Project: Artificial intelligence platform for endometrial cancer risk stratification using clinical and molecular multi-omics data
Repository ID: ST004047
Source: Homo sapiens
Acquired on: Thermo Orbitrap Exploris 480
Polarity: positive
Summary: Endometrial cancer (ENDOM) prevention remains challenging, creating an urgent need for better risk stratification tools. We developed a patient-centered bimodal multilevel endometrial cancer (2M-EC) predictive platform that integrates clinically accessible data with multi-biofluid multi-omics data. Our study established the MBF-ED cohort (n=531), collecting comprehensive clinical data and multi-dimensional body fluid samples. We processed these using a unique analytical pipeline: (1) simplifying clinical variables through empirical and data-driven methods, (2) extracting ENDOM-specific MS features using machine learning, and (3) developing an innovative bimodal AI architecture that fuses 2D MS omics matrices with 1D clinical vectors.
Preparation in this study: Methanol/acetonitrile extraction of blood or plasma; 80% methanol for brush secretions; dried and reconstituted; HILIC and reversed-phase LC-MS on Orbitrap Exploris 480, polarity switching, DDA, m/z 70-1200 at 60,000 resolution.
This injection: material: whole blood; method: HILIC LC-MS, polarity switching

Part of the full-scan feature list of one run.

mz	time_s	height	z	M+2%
195.123	33	2.7e6	-	-
199.180	33	2.6e6	-	-
179.064	33	2.6e6	-	-
306.243	33	1.6e6	-	-
335.279	33	1.5e6	-	-
282.279	33	1.4e6	-	-
133.086	33	1.4e6	-	-
212.201	33	9.9e5	-	-
172.170	33	8.9e5	-	-
177.112	33	7.4e5	-	-
236.201	33	5.3e5	-	-
421.352	34	6.0e6	-	-
300.290	34	5.2e6	-	-
246.185	34	4.0e6	-	-
480.425	34	3.7e6	-	-
258.243	34	3.3e6	-	-
307.248	34	3.1e6	-	-
225.196	34	3.0e6	-	-
326.305	34	2.5e6	-	-
429.318	34	2.5e6	-	-
239.149	34	2.3e6	-	-
410.347	34	2.0e6	-	-
324.289	34	1.9e6	-	-
595.504	34	1.8e6	-	-
466.410	34	1.7e6	-	-
393.320	34	1.7e6	-	-
263.222	34	1.6e6	-	-
354.254	34	1.5e6	-	-
348.289	34	1.5e6	-	-
264.196	34	1.4e6	-	-
328.321	34	1.2e6	-	-
597.234	34	9.2e5	-	-
547.519	34	6.3e5	-	-
280.264	34	5.7e5	-	-
281.138	35	4.8e6	-	-
530.192	35	4.3e6	1	-
453.167	35	4.1e6	-	-
437.193	35	3.1e6	-	-
350.306	35	2.1e6	-	-
397.201	35	2.0e6	-	-
396.332	35	1.8e6	-	-
295.118	35	1.8e6	-	-
426.319	35	1.6e6	-	-
370.332	35	1.5e6	-	-
379.305	35	1.5e6	-	-
283.108	35	1.4e6	-	-
190.126	35	1.2e6	-	-
333.279	35	1.2e6	-	-
436.248	35	8.3e5	-	-
465.378	35	5.5e6	1	-
283.238	35	4.2e6	-	-
417.336	35	3.9e6	1	-
495.488	35	3.7e6	1	-
510.436	35	2.7e6	1	-
524.452	35	2.6e6	-	-
244.227	35	2.3e6	-	-
368.301	35	1.9e6	-	-
464.282	35	1.8e6	-	-
351.274	35	1.7e6	-	-
419.276	35	1.6e6	-	-
226.217	35	1.4e6	-	-
279.094	35	1.1e6	-	-
334.310	35	8.4e5	-	-
321.196	35	7.1e5	-	-
132.081	35	5.4e5	-	-
467.457	36	5.6e6	1	-
454.373	36	4.4e6	-	-
89.071	36	4.1e6	-	-
440.358	36	4.0e6	-	-
473.344	36	2.3e6	-	-
283.175	36	1.7e6	-	-
72.044	36	1.5e6	-	-
372.347	36	1.4e6	-	-
674.505	36	1.4e6	-	-
437.346	36	1.1e6	-	-
293.139	36	6.2e5	-	-
529.208	36	5.1e5	-	-
256.191	37	5.7e6	-	-
523.420	37	4.7e6	1	-
238.180	37	3.3e6	-	-
277.189	37	2.9e6	-	-
321.134	37	2.8e6	-	-
554.462	37	2.5e6	-	-
547.218	37	2.3e6	-	-
122.096	37	2.3e6	-	-
429.191	37	1.7e6	-	-
352.307	37	1.7e6	-	-
387.146	37	1.6e6	-	-
568.478	37	1.3e6	-	-
546.400	37	1.2e6	-	-
558.421	37	9.4e5	-	-
616.462	37	9.4e5	-	-
474.248	37	8.8e5	-	-
423.329	37	8.8e5	-	-
453.441	37	7.6e5	-	-
281.223	37	5.0e5	-	-
509.405	37	3.6e6	-	-
412.327	37	2.9e6	-	-
299.070	37	2.6e6	-	-
160.076	37	2.0e6	-	-
